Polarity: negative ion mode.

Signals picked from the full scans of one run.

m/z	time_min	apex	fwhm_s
108.056	0.41	1.0e6	3
343.114	0.41	8.6e5	4
202.012	0.42	6.8e6	2
286.139	0.42	6.6e6	2
246.147	0.42	6.6e6	4
314.145	0.42	6.0e6	2
93.045	0.42	5.9e6	4
110.072	0.42	4.3e6	4
216.136	0.42	4.2e6	4
261.050	0.42	4.0e6	2
408.200	0.42	3.7e6	3
155.059	0.42	3.2e6	3
178.072	0.42	3.0e6	4
187.109	0.42	3.0e6	4
157.098	0.42	2.8e6	4
137.035	0.42	2.4e6	4
378.189	0.42	2.4e6	2
203.029	0.42	2.4e6	2
138.056	0.42	2.2e6	2
259.056	0.42	2.1e6	2
184.109	0.42	1.9e6	4
273.111	0.42	1.7e6	1
282.122	0.42	1.6e6	3
255.111	0.42	1.5e6	3
286.066	0.42	1.5e6	2
208.083	0.42	1.5e6	3
304.003	0.42	1.5e6	2
95.024	0.42	1.3e6	5
209.081	0.42	1.3e6	2
271.082	0.42	1.3e6	5
267.964	0.42	1.2e6	2
136.051	0.42	1.1e6	3
273.158	0.42	1.1e6	3
176.009	0.42	1.1e6	2
322.064	0.42	9.8e5	2
366.081	0.42	9.5e5	2
394.184	0.42	8.8e5	6
364.173	0.42	8.4e5	4
72.008	0.42	5.9e6	3
273.071	0.42	5.3e6	2
287.087	0.42	4.7e6	2
274.142	0.42	3.7e6	5
300.082	0.42	3.5e6	3
303.961	0.42	3.4e6	3
342.140	0.42	3.1e6	3
191.067	0.42	2.8e6	5
297.108	0.42	2.8e6	4
335.158	0.42	2.8e6	3
152.057	0.42	2.7e6	2
364.122	0.42	2.6e6	3
230.008	0.42	2.4e6	3
323.048	0.42	2.4e6	2
325.162	0.42	2.4e6	2
323.098	0.42	2.4e6	2
242.152	0.42	2.3e6	2
184.002	0.42	2.3e6	3
361.004	0.42	2.2e6	2
227.078	0.42	2.0e6	4
345.030	0.42	2.0e6	2
328.125	0.42	1.9e6	3
196.028	0.42	1.9e6	5
380.097	0.42	1.9e6	2
263.039	0.42	1.9e6	2
287.050	0.42	1.5e6	3
238.010	0.42	1.5e6	3
339.022	0.42	1.4e6	2
325.043	0.42	1.2e6	2
295.053	0.42	1.2e6	2
287.978	0.42	1.1e6	2
289.045	0.42	1.1e6	2
124.062	0.42	1.1e6	2
229.120	0.42	9.7e5	4
113.024	0.43	6.4e6	10
287.987	0.43	5.4e6	3
375.020	0.43	5.3e6	2
337.064	0.43	5.3e6	2
359.046	0.43	4.1e6	2
174.088	0.43	3.9e6	3
353.038	0.43	3.3e6	2
403.149	0.43	2.9e6	4
129.038	0.43	2.6e6	3
331.056	0.43	2.6e6	3
147.042	0.43	2.6e6	3
231.024	0.43	2.3e6	2
311.111	0.43	2.2e6	3
204.005	0.43	2.2e6	4
151.061	0.43	1.9e6	4
265.996	0.43	1.7e6	3
375.153	0.43	1.7e6	6
281.979	0.43	1.7e6	3
217.008	0.43	1.6e6	1
206.067	0.43	1.4e6	10
119.047	0.43	1.4e6	2
236.078	0.43	1.4e6	7
137.986	0.43	1.2e6	10
219.062	0.44	6.7e6	5
162.077	0.44	5.3e6	3
344.103	0.44	5.3e6	2
364.087	0.44	3.8e6	2
166.034	0.44	3.1e6	2
244.023	0.44	3.1e6	4
354.074	0.44	2.9e6	4
193.073	0.44	2.5e6	9
340.042	0.44	2.3e6	3
225.100	0.44	2.2e6	6
227.023	0.44	1.9e6	5
143.034	0.44	1.7e6	7
350.071	0.44	1.4e6	2
402.200	0.44	1.3e6	2
218.079	0.44	1.1e6	7
223.084	0.44	1.1e6	3
100.040	0.44	9.5e5	12
206.002	0.44	8.4e5	2
184.061	0.45	5.9e6	2
250.094	0.45	5.1e6	4
348.092	0.45	4.3e6	3
239.078	0.45	2.9e6	5
87.056	0.45	2.3e6	2
290.966	0.45	1.9e6	6
334.077	0.45	1.8e6	3
188.068	0.45	1.6e6	5
179.712	0.45	1.6e6	2
339.141	0.45	1.6e6	2
355.137	0.45	1.6e6	2
178.402	0.45	1.4e6	2
282.072	0.45	1.1e6	2
172.061	0.45	1.1e6	2
198.088	0.45	9.8e5	14
294.084	0.46	5.3e6	7
244.167	0.46	5.3e6	3
217.030	0.46	4.3e6	3
325.126	0.46	4.1e6	2
446.153	0.46	3.6e6	3
266.089	0.46	3.6e6	6
220.083	0.46	3.1e6	4
251.071	0.46	2.0e6	2
289.116	0.46	1.8e6	4
247.044	0.46	1.8e6	3
381.102	0.46	1.4e6	2
374.132	0.46	4.9e6	2
487.179	0.46	4.7e6	2
287.002	0.46	4.5e6	6
517.190	0.46	3.4e6	2
473.163	0.46	3.4e6	2
510.145	0.46	3.3e6	2
506.156	0.46	3.1e6	2
556.166	0.46	2.8e6	2
162.049	0.46	2.5e6	4
293.100	0.46	2.3e6	5
101.071	0.46	2.1e6	2
515.222	0.46	2.0e6	2
277.034	0.46	1.9e6	4
242.052	0.46	1.9e6	3
299.015	0.46	1.8e6	3
455.103	0.46	1.7e6	2
262.105	0.46	1.6e6	3
152.995	0.46	1.6e6	8
245.044	0.47	5.1e6	5
437.098	0.47	4.6e6	2
404.143	0.47	3.9e6	2
248.078	0.47	3.4e6	4
138.970	0.47	3.2e6	7
285.084	0.47	2.7e6	1
503.212	0.47	2.6e6	3
143.046	0.47	2.0e6	3
400.147	0.47	1.7e6	2
283.105	0.47	1.5e6	5
477.148	0.47	1.5e6	3
253.131	0.47	1.5e6	2
125.035	0.47	1.2e6	10
162.040	0.47	1.1e6	7
201.965	0.47	1.1e6	8
278.089	0.47	1.1e6	3
168.981	0.48	5.7e6	6
114.055	0.48	5.2e6	4
152.986	0.48	4.7e6	3
191.056	0.48	4.5e6	2
251.116	0.48	4.4e6	2
213.008	0.48	4.3e6	6
337.126	0.48	4.0e6	2
159.041	0.48	3.9e6	2
397.098	0.48	3.8e6	4
284.045	0.48	3.5e6	5
182.997	0.48	3.4e6	6
315.132	0.48	3.2e6	2
406.220	0.48	3.2e6	4
245.126	0.48	3.2e6	3
80.964	0.48	3.2e6	4
367.137	0.48	3.1e6	3
292.051	0.48	2.5e6	1
271.007	0.48	2.3e6	2
79.957	0.48	2.2e6	21
320.111	0.48	2.1e6	2
264.111	0.48	2.1e6	2
299.137	0.48	2.0e6	3
283.055	0.48	1.9e6	4
207.089	0.48	1.9e6	4
389.169	0.48	1.8e6	3
180.981	0.48	1.8e6	3
258.110	0.48	1.7e6	3
237.019	0.48	1.5e6	6
351.070	0.48	1.5e6	5
329.148	0.48	1.3e6	5
519.158	0.48	1.3e6	2
305.494	0.48	1.0e6	8
405.128	0.48	1.0e6	3
197.013	0.49	6.0e6	5
188.002	0.49	6.0e6	3
357.105	0.49	5.5e6	3
199.001	0.49	5.3e6	3
252.019	0.49	5.2e6	3
304.116	0.49	4.9e6	3
267.073	0.49	4.4e6	3
215.104	0.49	4.2e6	2
276.121	0.49	3.8e6	3
348.106	0.49	3.6e6	2
351.142	0.49	3.5e6	3
548.197	0.49	3.5e6	2
395.131	0.49	3.4e6	2
361.137	0.49	3.3e6	3
256.060	0.49	3.1e6	4
290.100	0.49	3.1e6	2
388.148	0.49	3.0e6	3
433.158	0.49	3.0e6	3
345.142	0.49	3.0e6	2
496.180	0.49	2.9e6	3
307.115	0.49	2.9e6	3
221.067	0.49	2.9e6	4
251.078	0.49	2.9e6	4
202.072	0.49	2.8e6	3
196.073	0.49	2.7e6	3
252.100	0.49	2.7e6	2
422.143	0.49	2.5e6	3
379.137	0.49	2.3e6	2
365.121	0.49	2.1e6	2
331.127	0.49	2.1e6	3
110.035	0.49	2.0e6	2
224.024	0.49	1.9e6	3
239.023	0.49	1.9e6	3
268.992	0.49	1.9e6	2
234.062	0.49	1.8e6	5
418.184	0.49	1.7e6	2
235.046	0.49	1.7e6	2
214.083	0.49	1.7e6	4
347.121	0.49	1.6e6	3
306.132	0.49	1.6e6	3
167.997	0.49	1.5e6	4
281.089	0.49	1.5e6	8
356.109	0.49	1.5e6	3
242.044	0.49	1.5e6	2
269.089	0.49	1.3e6	4
96.008	0.49	1.3e6	6
299.045	0.49	1.2e6	4
237.062	0.49	1.2e6	4
277.105	0.49	1.2e6	3
301.116	0.49	1.2e6	3
241.003	0.49	1.1e6	5
205.036	0.49	1.0e6	3
436.159	0.49	8.8e5	3
163.024	0.50	6.0e6	4
322.045	0.50	5.8e6	4
462.185	0.50	5.3e6	2
201.052	0.50	5.1e6	3
323.029	0.50	5.0e6	2
549.182	0.50	4.9e6	3
112.953	0.50	4.6e6	2
371.158	0.50	4.5e6	4
221.024	0.50	4.0e6	2
532.238	0.50	3.8e6	2
232.029	0.50	3.5e6	3
384.226	0.50	3.4e6	5
185.093	0.50	3.2e6	6
227.964	0.50	2.8e6	2
184.073	0.50	2.7e6	4
329.013	0.50	2.6e6	4
461.153	0.50	2.5e6	5
221.105	0.50	2.3e6	2
102.019	0.50	2.3e6	8
231.942	0.50	2.1e6	2
212.141	0.50	2.0e6	3
409.147	0.50	2.0e6	2
353.147	0.50	1.9e6	2
279.030	0.50	1.8e6	2
228.063	0.50	1.7e6	3
95.934	0.50	1.5e6	2
136.991	0.50	1.4e6	4
620.218	0.50	1.3e6	3
272.126	0.50	1.3e6	7
272.089	0.50	1.3e6	4
167.002	0.50	1.2e6	10
376.102	0.50	1.2e6	7
112.937	0.50	8.9e5	3
302.002	0.50	4.3e6	2
144.030	0.50	3.9e6	6
210.992	0.50	3.2e6	2
155.009	0.50	2.9e6	3
362.121	0.50	2.1e6	3
126.019	0.50	1.9e6	3
170.057	0.50	1.7e6	5
313.079	0.50	1.4e6	2
371.121	0.50	1.2e6	2
460.225	0.50	1.2e6	4
479.200	0.50	1.1e6	3
488.200	0.50	1.1e6	2
72.992	0.51	5.4e6	5
475.132	0.51	2.0e6	4
95.024	0.51	8.9e5	4
229.047	0.52	1.9e6	6
289.019	0.52	1.7e6	3
354.063	0.52	1.5e6	4
421.076	0.52	1.4e6	8
265.997	0.53	1.5e6	3
179.047	0.53	1.3e6	8
251.990	0.53	1.2e6	3
216.929	0.53	1.1e6	3
302.050	0.53	1.0e6	2
290.966	0.53	9.7e5	3
268.984	0.53	9.2e5	2
160.025	0.54	2.6e6	7
216.919	0.54	2.2e6	3
299.099	0.54	1.9e6	3
290.957	0.54	1.3e6	4
252.964	0.54	1.2e6	2
238.994	0.54	1.0e6	4
315.082	0.54	9.4e5	3
194.937	0.54	9.0e5	2
172.022	0.54	9.0e5	2
252.974	0.54	8.8e5	2
216.910	0.54	2.9e6	4
103.003	0.54	2.2e6	4
124.040	0.54	1.9e6	13
439.076	0.54	1.8e6	4
155.065	0.54	1.5e6	3
243.083	0.54	1.3e6	12
133.435	0.54	1.2e6	4
232.884	0.54	9.8e5	3
112.985	0.55	6.4e6	4
133.008	0.55	4.7e6	3
258.183	0.55	2.7e6	2
215.057	0.55	2.7e6	6
164.947	0.55	1.6e6	3
97.959	0.55	8.9e5	3
312.096	0.56	2.3e6	3
128.959	0.56	1.8e6	4
146.082	0.56	1.5e6	4
184.061	0.56	1.1e6	8
333.095	0.56	8.5e5	6
420.236	0.57	2.0e6	6
349.126	0.57	1.3e6	3
157.062	0.57	1.1e6	4
224.068	0.57	1.1e6	4
137.035	0.57	1.1e6	8
108.045	0.57	1.1e6	5
298.142	0.57	1.0e6	8
362.148	0.57	8.9e5	4
262.094	0.57	4.1e6	5
346.126	0.57	3.1e6	6
354.179	0.57	2.2e6	4
387.226	0.57	2.1e6	4
429.199	0.57	1.4e6	4
287.137	0.57	1.4e6	2
226.120	0.57	1.1e6	4
186.125	0.57	1.1e6	5
150.056	0.57	9.4e5	6
308.126	0.58	3.7e6	4
188.093	0.58	3.6e6	3
204.051	0.58	3.4e6	3
433.194	0.58	3.2e6	2
145.014	0.58	3.1e6	3
318.131	0.58	3.1e6	3
310.097	0.58	3.0e6	3
395.206	0.58	2.9e6	4
103.039	0.58	2.9e6	3
491.164	0.58	2.7e6	3
621.201	0.58	2.7e6	2
404.132	0.58	2.4e6	2
376.137	0.58	2.3e6	3
329.013	0.58	2.2e6	3
212.104	0.58	2.1e6	4
304.152	0.58	2.0e6	4
422.179	0.58	1.8e6	4
519.158	0.58	1.7e6	3
168.066	0.58	1.7e6	5
165.022	0.58	1.7e6	3
313.036	0.58	1.6e6	3
167.046	0.58	1.6e6	4
198.125	0.58	1.5e6	4
249.062	0.58	1.4e6	7
289.105	0.58	1.4e6	4
373.174	0.58	1.3e6	3
319.115	0.58	1.3e6	4
218.104	0.58	1.2e6	2
385.174	0.58	1.2e6	3
483.294	0.58	1.2e6	4
192.034	0.58	1.2e6	6
258.110	0.58	1.1e6	5
389.169	0.58	1.1e6	2
289.069	0.58	1.1e6	6
162.067	0.58	1.0e6	3
232.083	0.58	1.0e6	2
